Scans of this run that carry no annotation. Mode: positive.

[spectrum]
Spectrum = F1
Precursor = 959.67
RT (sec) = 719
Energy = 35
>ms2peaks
884.87	31%
912.98	100%

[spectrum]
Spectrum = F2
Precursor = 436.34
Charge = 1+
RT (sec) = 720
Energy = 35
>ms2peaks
260.19	6%
278.89	4%
391.05	100%
392.23	6%
395.37	4%

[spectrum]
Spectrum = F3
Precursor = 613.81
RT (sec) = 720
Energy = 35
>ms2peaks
354.94	22%
429.22	20%
550.55	100%
568.95	31%

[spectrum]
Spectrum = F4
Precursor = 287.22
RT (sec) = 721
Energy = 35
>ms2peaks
189.19	93%
225.07	100%

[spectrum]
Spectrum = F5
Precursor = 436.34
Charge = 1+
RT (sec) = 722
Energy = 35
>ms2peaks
278.91	4%
390.97	100%

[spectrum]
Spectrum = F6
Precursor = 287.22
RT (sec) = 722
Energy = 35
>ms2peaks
161.30	12%
245.28	18%
246.13	26%
248.94	14%
269.05	52%
270.35	100%

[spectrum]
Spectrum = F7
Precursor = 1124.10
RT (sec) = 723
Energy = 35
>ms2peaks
1016.51	100%

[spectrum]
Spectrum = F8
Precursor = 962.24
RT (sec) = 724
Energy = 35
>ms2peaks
628.55	100%

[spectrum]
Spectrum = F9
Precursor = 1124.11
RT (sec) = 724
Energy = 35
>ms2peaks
743.91	98%
990.96	100%

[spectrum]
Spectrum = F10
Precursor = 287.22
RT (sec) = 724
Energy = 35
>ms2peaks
199.09	100%

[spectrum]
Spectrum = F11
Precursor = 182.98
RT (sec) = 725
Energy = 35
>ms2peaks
141.94	100%

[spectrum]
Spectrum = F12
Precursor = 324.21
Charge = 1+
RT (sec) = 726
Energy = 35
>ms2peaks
212.11	3%
268.16	100%

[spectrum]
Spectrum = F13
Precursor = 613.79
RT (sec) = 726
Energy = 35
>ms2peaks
542.35	61%
568.02	100%

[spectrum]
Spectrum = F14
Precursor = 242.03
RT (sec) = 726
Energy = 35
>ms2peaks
200.00	20%
200.96	100%

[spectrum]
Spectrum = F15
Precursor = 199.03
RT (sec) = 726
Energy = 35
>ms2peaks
66.91	18%
74.06	13%
80.93	49%
82.87	38%
84.01	16%
92.78	17%
96.98	22%
100.97	15%
111.03	27%
121.98	31%
124.95	23%
128.00	23%
129.26	42%
141.36	12%
153.02	6%
157.96	100%
163.28	8%
171.39	64%
181.06	78%

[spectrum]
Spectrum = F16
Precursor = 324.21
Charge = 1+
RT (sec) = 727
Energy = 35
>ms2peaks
268.21	100%

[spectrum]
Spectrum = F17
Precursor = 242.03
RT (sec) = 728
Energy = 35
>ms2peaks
200.87	100%
207.25	22%
224.34	4%

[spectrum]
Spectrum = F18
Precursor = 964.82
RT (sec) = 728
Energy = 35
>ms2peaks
329.75	100%
481.80	52%
532.10	52%
845.11	30%

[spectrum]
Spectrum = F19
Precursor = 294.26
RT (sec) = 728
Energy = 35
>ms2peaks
248.99	100%
253.86	8%
258.77	4%
273.42	8%
287.30	4%

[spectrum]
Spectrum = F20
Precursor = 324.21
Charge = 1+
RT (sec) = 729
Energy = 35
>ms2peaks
268.22	100%

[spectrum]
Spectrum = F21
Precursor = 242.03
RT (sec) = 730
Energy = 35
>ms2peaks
154.00	5%
181.87	5%
200.86	100%
223.12	4%
226.99	6%

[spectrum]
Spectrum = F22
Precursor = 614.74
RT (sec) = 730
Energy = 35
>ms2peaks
202.39	100%

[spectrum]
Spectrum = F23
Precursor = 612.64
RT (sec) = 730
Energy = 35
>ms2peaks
177.03	70%
329.26	100%
557.45	72%
598.68	62%

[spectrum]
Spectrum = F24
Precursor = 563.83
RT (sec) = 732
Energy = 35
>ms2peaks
265.12	68%
313.54	63%
371.16	100%
502.74	26%
505.33	69%
518.05	100%
547.72	19%
553.72	46%

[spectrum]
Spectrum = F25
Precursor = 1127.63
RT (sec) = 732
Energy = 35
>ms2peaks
503.25	100%

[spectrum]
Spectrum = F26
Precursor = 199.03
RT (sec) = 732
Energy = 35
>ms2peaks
68.96	5%
81.95	11%
83.06	16%
92.95	6%
95.15	7%
97.14	16%
97.89	18%
99.92	16%
111.14	20%
112.02	7%
114.30	26%
120.93	20%
125.08	31%
129.21	10%
135.06	5%
154.04	6%
155.22	8%
156.77	6%
157.88	100%
163.97	24%
180.35	22%
181.19	34%

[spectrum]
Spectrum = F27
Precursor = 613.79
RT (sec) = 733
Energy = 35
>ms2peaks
505.53	100%
567.19	18%
592.66	86%

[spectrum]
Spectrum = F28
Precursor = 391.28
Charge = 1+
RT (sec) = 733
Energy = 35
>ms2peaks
148.89	71%
168.14	66%
260.31	69%
261.56	100%
346.30	85%
375.24	33%

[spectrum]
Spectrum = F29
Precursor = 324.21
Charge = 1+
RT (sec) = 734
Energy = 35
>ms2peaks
124.78	4%
268.12	21%
269.28	100%

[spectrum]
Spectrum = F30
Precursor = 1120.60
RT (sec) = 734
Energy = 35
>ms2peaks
990.44	100%

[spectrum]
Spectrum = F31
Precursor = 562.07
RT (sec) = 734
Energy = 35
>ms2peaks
479.31	100%
483.57	67%
538.95	70%

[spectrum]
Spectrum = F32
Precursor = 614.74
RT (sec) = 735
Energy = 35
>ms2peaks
573.22	100%
596.82	75%

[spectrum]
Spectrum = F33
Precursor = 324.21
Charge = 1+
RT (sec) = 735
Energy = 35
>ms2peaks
267.74	5%
269.08	100%

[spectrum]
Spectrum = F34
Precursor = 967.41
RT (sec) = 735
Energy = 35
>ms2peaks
615.35	100%

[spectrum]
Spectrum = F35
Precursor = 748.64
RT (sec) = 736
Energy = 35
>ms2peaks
262.96	18%
407.35	54%
420.62	100%
422.57	27%
542.68	71%

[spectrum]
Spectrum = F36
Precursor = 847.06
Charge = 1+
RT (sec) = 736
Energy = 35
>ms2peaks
456.11	100%

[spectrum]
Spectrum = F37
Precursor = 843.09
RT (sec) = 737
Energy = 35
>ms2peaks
843.06	100%

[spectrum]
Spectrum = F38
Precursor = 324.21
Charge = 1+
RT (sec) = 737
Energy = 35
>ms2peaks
212.50	6%
213.30	6%
268.31	23%
269.32	100%
283.89	6%
307.20	7%

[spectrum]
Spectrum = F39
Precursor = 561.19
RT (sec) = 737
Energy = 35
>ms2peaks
367.27	94%
519.83	100%

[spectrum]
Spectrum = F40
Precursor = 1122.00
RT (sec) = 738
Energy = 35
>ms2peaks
656.21	5%
766.10	16%
778.30	5%
790.34	18%
877.90	14%
890.06	43%
978.50	12%
990.11	60%
990.92	21%
1037.35	6%
1085.54	7%
1089.62	26%
1122.14	100%

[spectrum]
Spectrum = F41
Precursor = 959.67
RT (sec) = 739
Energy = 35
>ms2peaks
488.13	49%
922.40	100%

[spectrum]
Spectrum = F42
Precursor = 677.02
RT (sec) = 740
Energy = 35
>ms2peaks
309.39	30%
592.99	60%
623.46	11%
654.61	86%
658.93	28%
668.74	100%

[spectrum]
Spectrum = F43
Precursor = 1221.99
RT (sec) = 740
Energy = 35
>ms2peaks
655.31	8%
778.24	9%
878.52	21%
890.02	10%
978.20	38%
990.84	6%
1090.04	100%
1091.28	37%
1221.90	41%

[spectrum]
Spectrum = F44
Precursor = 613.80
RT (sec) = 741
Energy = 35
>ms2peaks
448.32	50%
569.74	100%

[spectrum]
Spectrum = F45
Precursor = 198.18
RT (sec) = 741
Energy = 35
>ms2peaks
58.02	14%
69.14	22%
78.98	47%
80.97	41%
82.97	74%
85.24	13%
86.13	26%
92.90	22%
97.07	91%
100.00	18%
106.82	35%
114.04	24%
120.96	31%
124.98	29%
133.17	16%
134.98	15%
141.74	13%
156.12	29%
156.87	100%
163.41	11%
180.11	49%
198.26	21%

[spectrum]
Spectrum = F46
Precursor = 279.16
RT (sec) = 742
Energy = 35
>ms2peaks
80.73	4%
96.80	5%
148.93	29%
154.72	4%
166.64	8%
168.87	14%
174.78	4%
201.20	12%
204.89	100%
219.15	5%
221.29	4%
223.03	4%
237.94	12%
256.13	10%
261.11	52%

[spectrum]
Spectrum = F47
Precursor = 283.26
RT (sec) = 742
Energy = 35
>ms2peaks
88.74	9%
111.00	15%
119.00	5%
133.36	24%
141.09	12%
176.97	9%
187.10	20%
191.12	15%
219.97	35%
241.45	49%
242.09	26%
247.18	63%
265.15	100%

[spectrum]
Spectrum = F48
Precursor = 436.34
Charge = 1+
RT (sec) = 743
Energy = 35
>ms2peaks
390.51	40%
391.33	100%

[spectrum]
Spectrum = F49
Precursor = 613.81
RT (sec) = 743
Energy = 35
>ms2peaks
243.19	100%

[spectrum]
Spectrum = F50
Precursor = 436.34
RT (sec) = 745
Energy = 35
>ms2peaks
375.38	3%
390.14	10%
391.11	100%
395.08	8%
412.93	6%
418.20	7%

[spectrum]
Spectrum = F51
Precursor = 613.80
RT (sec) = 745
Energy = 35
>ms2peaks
241.36	40%
244.82	36%
441.97	55%
556.71	61%
595.64	100%

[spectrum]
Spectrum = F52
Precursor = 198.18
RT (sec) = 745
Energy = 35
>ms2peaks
66.55	39%
68.98	40%
70.98	8%
82.83	23%
85.82	20%
94.99	56%
96.06	11%
97.11	12%
99.89	38%
108.76	26%
110.72	26%
114.22	9%
114.92	22%
121.09	47%
125.06	84%
128.09	20%
135.17	14%
138.06	29%
144.16	13%
156.88	100%
180.03	18%
185.88	16%

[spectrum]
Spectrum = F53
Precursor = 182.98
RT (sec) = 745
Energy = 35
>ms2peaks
141.89	100%

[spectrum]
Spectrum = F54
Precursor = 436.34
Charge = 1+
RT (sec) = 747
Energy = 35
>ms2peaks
390.84	100%
391.54	20%

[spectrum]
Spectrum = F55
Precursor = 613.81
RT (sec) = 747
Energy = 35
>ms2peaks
350.67	80%
356.96	77%
520.27	56%
568.59	17%
585.60	17%
595.93	100%
613.59	87%

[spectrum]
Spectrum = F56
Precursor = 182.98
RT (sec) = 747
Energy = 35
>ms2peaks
141.91	100%

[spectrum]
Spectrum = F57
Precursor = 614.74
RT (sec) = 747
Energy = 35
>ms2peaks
614.90	100%

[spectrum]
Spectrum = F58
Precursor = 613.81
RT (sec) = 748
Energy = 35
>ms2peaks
473.53	100%
585.64	33%
597.01	23%

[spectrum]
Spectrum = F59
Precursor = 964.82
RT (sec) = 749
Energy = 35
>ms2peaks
602.79	100%

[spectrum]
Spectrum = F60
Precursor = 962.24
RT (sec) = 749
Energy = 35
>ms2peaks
513.47	100%
684.73	19%
781.26	29%

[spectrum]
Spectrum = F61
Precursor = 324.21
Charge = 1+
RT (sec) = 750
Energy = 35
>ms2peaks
268.15	100%

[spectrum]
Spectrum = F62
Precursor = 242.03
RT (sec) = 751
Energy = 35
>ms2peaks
196.15	56%
201.03	100%

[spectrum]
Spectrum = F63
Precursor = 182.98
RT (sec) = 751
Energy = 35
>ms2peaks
141.93	100%

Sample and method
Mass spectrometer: LTQ-FT (Thermo Fisher Scientific)
Sample: a blank or control run
Study: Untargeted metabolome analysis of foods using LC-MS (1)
